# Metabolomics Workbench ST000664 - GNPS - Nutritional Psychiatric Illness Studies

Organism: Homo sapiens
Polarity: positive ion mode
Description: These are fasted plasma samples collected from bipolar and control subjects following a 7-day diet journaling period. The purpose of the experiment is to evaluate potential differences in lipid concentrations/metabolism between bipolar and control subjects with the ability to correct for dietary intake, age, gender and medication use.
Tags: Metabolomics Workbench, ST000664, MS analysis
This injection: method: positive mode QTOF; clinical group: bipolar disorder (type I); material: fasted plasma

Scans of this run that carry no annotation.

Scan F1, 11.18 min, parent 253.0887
S (> 40 %) | 195.036	116.969	59.064
M (10–40 %) | 253.088
W (≤ 10 %) | 134.978	88.938	152.991	114.954

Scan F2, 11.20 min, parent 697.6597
S (> 40 %) | 697.656	59.063
M (10–40 %) | 397.378	582.552	398.384
W (≤ 10 %) | 680.424	635.991	372.355

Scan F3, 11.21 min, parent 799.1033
S (> 40 %) | 411.046	217.017
M (10–40 %) | 605.075	799.101
W (≤ 10 %) | 393.040	587.063

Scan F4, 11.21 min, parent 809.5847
S (> 40 %) | 809.585
M (10–40 %) | 626.518
W (≤ 10 %) | 749.555	750.578	184.078	750.484	749.584	550.508	369.354	161.128	537.471	749.535	721.449	185.077	381.235	749.618	538.487	538.512	536.441	536.464	59.062	369.365	626.579	564.516	767.563	381.223

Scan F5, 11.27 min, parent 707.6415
S (> 40 %) | 707.647
M (10–40 %) | 59.064
W (≤ 10 %) | 648.595	647.575	237.092

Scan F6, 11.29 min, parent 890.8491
S (> 40 %) | 890.841	591.570
M (10–40 %) | 617.582	593.584	589.556	873.818	603.532
W (≤ 10 %) | 575.503	619.603	605.548	563.536	565.552	645.616

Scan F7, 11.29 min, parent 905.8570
S (> 40 %) | 606.548	604.536	605.550
M (10–40 %) | 603.533	59.064
W (≤ 10 %) | 632.583	888.809	604.607	902.859	608.565	578.516	577.510	607.587	632.552	870.809

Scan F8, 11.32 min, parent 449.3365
S (> 40 %) | 59.063
M (10–40 %) | 255.099	195.044	196.038	414.301	389.114
W (≤ 10 %) | 239.003	255.018	253.085

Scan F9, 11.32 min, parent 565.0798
S (> 40 %) | 371.054
M (10–40 %) | 195.036	565.078	329.008
W (≤ 10 %) | 310.996	268.948	116.969

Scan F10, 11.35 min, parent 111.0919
S (> 40 %) | 111.095	96.070
M (10–40 %) | 81.047	56.052
W (≤ 10 %) | 95.062	83.062	54.037	94.070	70.067

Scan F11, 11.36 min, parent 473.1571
S (> 40 %) | 237.084	195.037
M (10–40 %) | 473.153	279.093	116.969
W (≤ 10 %) | 134.980	237.113

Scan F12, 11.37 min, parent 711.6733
S (> 40 %) | 711.675	59.063
W (≤ 10 %) | 369.347

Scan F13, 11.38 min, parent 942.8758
S (> 40 %) | 942.870	645.613
M (10–40 %) | 643.599	647.629
W (≤ 10 %) | 925.841	925.876	599.500	669.614	671.632	601.534	369.352	601.499	669.586	939.829	641.579	575.515	925.784	59.065	573.501	907.865	599.527	577.506

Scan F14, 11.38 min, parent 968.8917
S (> 40 %) | 968.885	671.628
M (10–40 %) | 669.618	951.876	599.498
W (≤ 10 %) | 369.351	695.626	951.835	673.651	603.528	601.509	671.543	671.672

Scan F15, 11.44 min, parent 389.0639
S (> 40 %) | 195.037
M (10–40 %) | 116.969	371.054
W (≤ 10 %) | 389.066	134.979	152.989

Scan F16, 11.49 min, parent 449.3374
S (> 40 %) | 449.337	59.064
M (10–40 %) | 195.035
W (≤ 10 %) | 431.036	373.059	361.028	217.018	311.003	116.965	414.310	391.368	197.035	196.049	344.896	238.996	255.093

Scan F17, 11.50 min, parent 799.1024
S (> 40 %) | 411.046	217.018
M (10–40 %) | 605.074	799.100
W (≤ 10 %) | 587.061	393.036

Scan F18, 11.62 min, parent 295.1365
S (> 40 %) | 237.083	195.036	116.969
W (≤ 10 %) | 134.979	295.134	152.989

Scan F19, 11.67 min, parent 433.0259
S (> 40 %) | 239.000
M (10–40 %) | 433.029	195.035	239.087	217.018	238.089
W (≤ 10 %) | 314.997	237.081	268.998	196.038	263.059	347.962	116.967	372.937	345.051	205.008	186.990	372.972	149.020	416.264	197.038	415.159	347.005	303.012	59.061	134.983	380.922	374.987

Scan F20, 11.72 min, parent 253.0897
S (> 40 %) | 195.036	116.969	59.064
M (10–40 %) | 253.089
W (≤ 10 %) | 134.979	152.989	88.938	114.952

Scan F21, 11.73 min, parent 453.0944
S (> 40 %) | 259.064
M (10–40 %) | 453.091	217.018

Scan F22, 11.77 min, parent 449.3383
S (> 40 %) | 449.338	59.063
M (10–40 %) | 195.036
W (≤ 10 %) | 255.093	361.028	239.000	196.040	197.042	254.092	217.020	255.001

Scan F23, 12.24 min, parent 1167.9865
S (> 40 %) | 429.372	1167.994
M (10–40 %) | 445.367
W (≤ 10 %) | 503.422	430.375

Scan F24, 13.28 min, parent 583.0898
S (> 40 %) | 195.037	371.055	389.065
M (10–40 %) | 565.084
W (≤ 10 %) | 116.969	329.006

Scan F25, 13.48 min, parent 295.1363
S (> 40 %) | 237.083	195.036	116.969
W (≤ 10 %) | 134.979	295.136	152.989

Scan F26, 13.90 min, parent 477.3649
S (> 40 %) | 477.368	59.063
M (10–40 %) | 195.036	417.056	241.108	460.273
W (≤ 10 %) | 416.982	269.038	372.946	314.990	217.015	283.224	223.027	345.101	417.167	417.018	232.980	347.992	259.063	133.088	442.322	177.113	254.901

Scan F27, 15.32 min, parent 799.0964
S (> 40 %) | 411.046	217.018
M (10–40 %) | 605.074	799.101
W (≤ 10 %) | 587.056	393.035

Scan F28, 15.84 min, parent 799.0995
S (> 40 %) | 411.044	217.018
M (10–40 %) | 605.073	799.101
W (≤ 10 %) | 587.055	393.035

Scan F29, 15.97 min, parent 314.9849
S (> 40 %) | 314.986
M (10–40 %) | 256.963	232.989	255.001	149.062
W (≤ 10 %) | 59.064	284.965	98.976	116.968	254.973	255.047	194.965	227.025	105.031	298.250	298.278	120.982	212.955	184.977	92.059	128.951	284.976	91.057	212.909	280.242	150.973	148.994	170.906

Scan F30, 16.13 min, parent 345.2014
S (> 40 %) | 262.982	328.081	345.205
M (10–40 %) | 104.994	59.063	181.015
W (≤ 10 %) | 180.979	199.026	225.011	328.210	285.067	241.070	327.079	241.014	263.021	196.967	195.036	327.225	220.975

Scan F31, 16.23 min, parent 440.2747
S (> 40 %) | 259.942	423.328	256.964	423.244	379.939	317.961	180.981	376.955	277.948	405.265	338.975
M (10–40 %) | 198.989	336.020	217.015	335.991	319.994	382.142	354.940	319.896	319.974	318.017	311.111	149.025	380.971	379.990	100.113	421.873	195.032

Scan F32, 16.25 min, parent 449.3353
S (> 40 %) | 59.063	449.336
M (10–40 %) | 195.036
W (≤ 10 %) | 197.042	196.042	344.982	368.337	387.087	388.990	405.029	363.930	255.094	388.912	238.999	116.970	254.980	254.091	362.885	272.975	284.971	253.095	430.942	203.056	300.972	363.986	359.197	389.192	345.021

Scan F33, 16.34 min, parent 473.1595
S (> 40 %) | 237.084	195.036
M (10–40 %) | 473.159	116.969	279.095
W (≤ 10 %) | 390.979	412.965	134.980

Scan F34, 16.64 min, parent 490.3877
S (> 40 %) | 238.087	237.082	195.036	490.384
M (10–40 %) | 100.113	196.039	432.116	296.141	295.137	455.333
W (≤ 10 %) | 254.094	59.062	116.970	429.993	342.010	432.245	429.965

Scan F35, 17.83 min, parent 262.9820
S (> 40 %) | 262.982	104.993
M (10–40 %) | 143.056	101.009	164.919	203.077	82.999	195.038	203.111	143.019	180.980
W (≤ 10 %) | 116.968	220.972	204.979	105.030	142.940	98.976	205.056	159.034	162.004	116.982	142.977	101.952	161.029	161.065	202.971	244.907	180.959
